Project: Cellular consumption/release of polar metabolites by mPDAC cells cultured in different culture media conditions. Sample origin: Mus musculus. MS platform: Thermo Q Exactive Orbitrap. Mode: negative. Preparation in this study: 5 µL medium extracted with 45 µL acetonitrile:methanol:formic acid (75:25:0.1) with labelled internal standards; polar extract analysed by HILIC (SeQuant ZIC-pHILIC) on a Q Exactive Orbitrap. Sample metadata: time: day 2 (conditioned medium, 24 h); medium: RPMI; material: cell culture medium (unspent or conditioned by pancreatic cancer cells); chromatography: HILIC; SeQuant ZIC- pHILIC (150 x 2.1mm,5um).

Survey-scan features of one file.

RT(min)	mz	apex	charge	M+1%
10.38	470.177	8.4e4	-	-
10.38	263.057	7.9e4	-	-
10.38	159.509	7.8e4	-	-
10.38	147.044	7.6e4	-	-
10.38	226.096	7.6e4	-	-
10.38	301.066	3.8e4	-	-
10.38	523.371	3.5e4	-	-
10.38	109.795	2.9e4	-	-
10.38	98.802	2.4e4	-	-
10.38	176.458	2.4e4	-	-
10.38	106.004	2.3e4	-	-
10.38	99.418	2.3e4	-	-
10.38	152.924	2.1e4	-	-
10.38	105.986	2.1e4	-	-
10.40	149.057	9.2e4	-	-
10.40	865.164	4.7e4	-	-
10.40	135.946	4.2e4	-	-
10.40	138.020	4.1e4	-	-
10.40	159.566	4.0e4	-	-
10.40	423.932	3.9e4	-	-
10.40	191.058	3.9e4	-	-
10.40	294.400	3.5e4	-	-
10.40	250.079	3.4e4	-	-
10.40	159.450	3.4e4	-	-
10.40	369.081	3.0e4	-	-
10.40	74.227	2.9e4	-	-
10.40	364.064	2.9e4	-	-
10.40	119.312	2.9e4	-	-
10.40	94.773	2.8e4	-	-
10.40	360.118	2.6e4	-	-
10.40	189.042	2.3e4	-	-
10.40	687.959	2.2e4	-	-
10.40	86.409	2.2e4	-	-
10.40	81.553	2.2e4	-	-
10.40	115.603	2.1e4	-	-
10.42	298.118	2.0e5	-	-
10.42	267.013	1.1e5	-	-
10.42	180.062	8.1e4	-	-
10.42	638.021	6.8e4	-	-
10.42	315.083	4.8e4	-	-
10.42	516.135	4.3e4	-	-
10.42	753.668	4.1e4	-	-
10.42	293.101	4.0e4	-	-
10.42	464.153	4.0e4	-	-
10.42	156.344	3.9e4	-	-
10.42	111.021	3.8e4	-	-
10.42	160.063	3.5e4	-	-
10.42	250.851	3.5e4	-	-
10.42	167.013	3.4e4	-	-
10.42	332.132	3.4e4	-	-
10.42	206.034	3.3e4	-	-
10.42	206.205	3.3e4	-	-
10.42	307.118	3.0e4	-	-
10.42	192.244	2.9e4	-	-
10.42	189.078	2.8e4	-	-
10.42	188.418	2.8e4	-	-
10.42	166.951	2.7e4	-	-
10.42	115.963	2.5e4	-	-
10.42	255.038	2.3e4	-	-
10.42	103.016	2.2e4	-	-
10.42	89.206	2.2e4	-	-
10.42	111.491	2.2e4	-	-
10.42	193.543	2.0e4	-	-
10.44	146.042	1.5e5	-	-
10.44	347.099	1.2e5	-	-
10.44	151.048	8.9e4	-	-
10.44	332.181	7.2e4	-	-
10.44	324.027	5.3e4	-	-
10.44	499.169	5.1e4	-	-
10.44	238.130	4.7e4	-	-
10.44	521.151	4.5e4	-	-
10.44	137.992	4.2e4	-	-
10.44	662.394	4.1e4	-	-
10.44	411.495	3.1e4	-	-
10.44	264.922	3.1e4	-	-
10.44	586.764	3.0e4	-	-
10.44	146.032	3.0e4	-	-
10.44	115.932	3.0e4	-	-
10.44	384.523	2.7e4	-	-
10.44	312.354	2.6e4	-	-
10.44	104.413	2.6e4	-	-
10.44	130.846	2.4e4	-	-
10.44	108.137	2.4e4	-	-
10.44	227.528	2.3e4	-	-
10.44	115.937	2.2e4	-	-
10.44	115.942	2.1e4	-	-
10.44	93.007	2.0e4	-	-
10.46	269.129	1.8e5	-	-
10.46	106.070	1.6e5	-	-
10.46	168.029	1.3e5	-	-
10.46	102.057	1.2e5	-	-
10.46	342.082	8.4e4	-	-
10.46	186.042	7.6e4	-	-
10.46	159.506	7.5e4	-	-
10.46	151.078	7.4e4	-	-
10.46	196.054	7.0e4	-	-
10.46	151.040	6.5e4	-	-
10.46	94.973	5.9e4	-	-
10.46	865.181	5.4e4	-	-
10.46	91.041	4.8e4	-	-
10.46	213.039	4.7e4	-	-
10.46	130.088	4.6e4	-	-
10.46	423.938	4.5e4	-	-
10.46	255.068	4.5e4	-	-
10.46	276.714	3.7e4	-	-
10.46	250.990	3.6e4	-	-
10.46	236.079	3.3e4	-	-
10.46	463.863	3.3e4	-	-
10.46	256.743	3.2e4	-	-
10.46	261.002	3.1e4	-	-
10.46	138.017	3.0e4	-	-
10.46	216.297	3.0e4	-	-
10.46	121.884	2.7e4	-	-
10.46	74.211	2.6e4	-	-
10.46	271.321	2.5e4	-	-
10.46	74.196	2.0e4	-	-
10.48	165.051	1.8e5	-	-
10.48	193.066	1.7e5	-	-
10.48	193.046	1.2e5	-	-
10.48	136.100	1.0e5	-	-
10.48	85.013	8.5e4	-	-
10.48	494.153	5.9e4	-	-
10.48	197.042	4.8e4	-	-
10.48	187.063	2.8e4	-	-
10.48	255.026	2.6e4	-	-
10.48	113.226	2.1e4	-	-
10.50	136.037	1.4e5	-	-
10.50	94.978	1.3e5	-	-
10.50	131.047	1.0e5	-	-
10.50	154.052	6.9e4	-	-
10.50	334.000	4.7e4	-	-
10.50	199.956	2.9e4	-	-
10.50	484.151	2.0e4	-	-
10.50	98.775	1.9e4	-	-
10.52	310.098	1.3e5	-	-
10.52	256.022	9.4e4	-	-
10.52	115.004	8.8e4	-	-
10.52	288.116	5.5e4	-	-
10.52	306.085	4.0e4	-	-
10.52	179.107	2.8e4	-	-
10.52	436.949	2.7e4	-	-
10.54	305.081	5.4e4	-	-
10.54	332.080	3.7e4	-	-
10.54	221.008	2.8e4	-	-
10.54	131.055	2.6e4	-	-
10.56	307.995	3.8e4	-	-
10.56	137.025	2.4e4	-	-
10.56	216.294	2.0e4	-	-
10.58	166.083	1.8e5	-	-
10.58	132.035	9.7e4	-	-
10.58	306.998	4.5e4	-	-
10.58	222.064	3.7e4	-	-
10.58	104.004	3.4e4	-	-
10.58	469.132	3.1e4	-	-
10.60	115.005	1.5e5	-	-
10.60	88.041	1.2e5	-	-
10.60	132.025	6.2e4	-	-
10.60	313.048	5.5e4	-	-
10.60	424.002	5.2e4	-	-
10.60	140.073	3.8e4	-	-
10.60	157.052	3.2e4	-	-
10.60	235.971	3.1e4	-	-
10.60	225.038	2.8e4	-	-
10.60	192.246	2.1e4	-	-
10.60	121.235	2.0e4	-	-
10.60	201.053	1.9e4	-	-
10.62	291.065	2.4e5	-	-
10.62	118.034	1.5e5	-	-
10.62	317.061	6.4e4	-	-
10.62	94.992	6.2e4	-	-
10.62	294.075	3.4e4	-	-
10.62	140.244	3.0e4	-	-
10.62	146.693	2.4e4	-	-
10.62	158.589	2.2e4	-	-
10.62	205.874	2.2e4	-	-
10.62	116.026	2.1e4	-	-
10.62	85.250	2.1e4	-	-
10.62	79.105	1.9e4	-	-
10.64	273.097	2.1e5	-	-
10.64	136.059	2.1e5	-	-
10.64	137.042	1.7e5	-	-
10.64	136.052	1.7e5	-	-
10.64	191.021	1.3e5	-	-
10.64	136.028	1.2e5	-	-
10.64	454.113	9.6e4	-	-
10.64	136.032	7.7e4	-	-
10.64	136.026	7.1e4	-	-
10.64	436.059	6.9e4	-	-
10.64	136.063	6.2e4	-	-
10.64	136.034	5.7e4	-	-
10.64	114.021	5.5e4	-	-
10.64	133.028	5.5e4	-	-
10.64	220.028	5.2e4	-	-
10.64	136.002	4.6e4	-	-
10.64	287.052	4.3e4	-	-
10.64	128.998	3.4e4	-	-
10.64	369.979	3.1e4	-	-
10.64	74.221	2.7e4	-	-
10.64	245.160	2.4e4	-	-
10.64	339.043	2.3e4	-	-
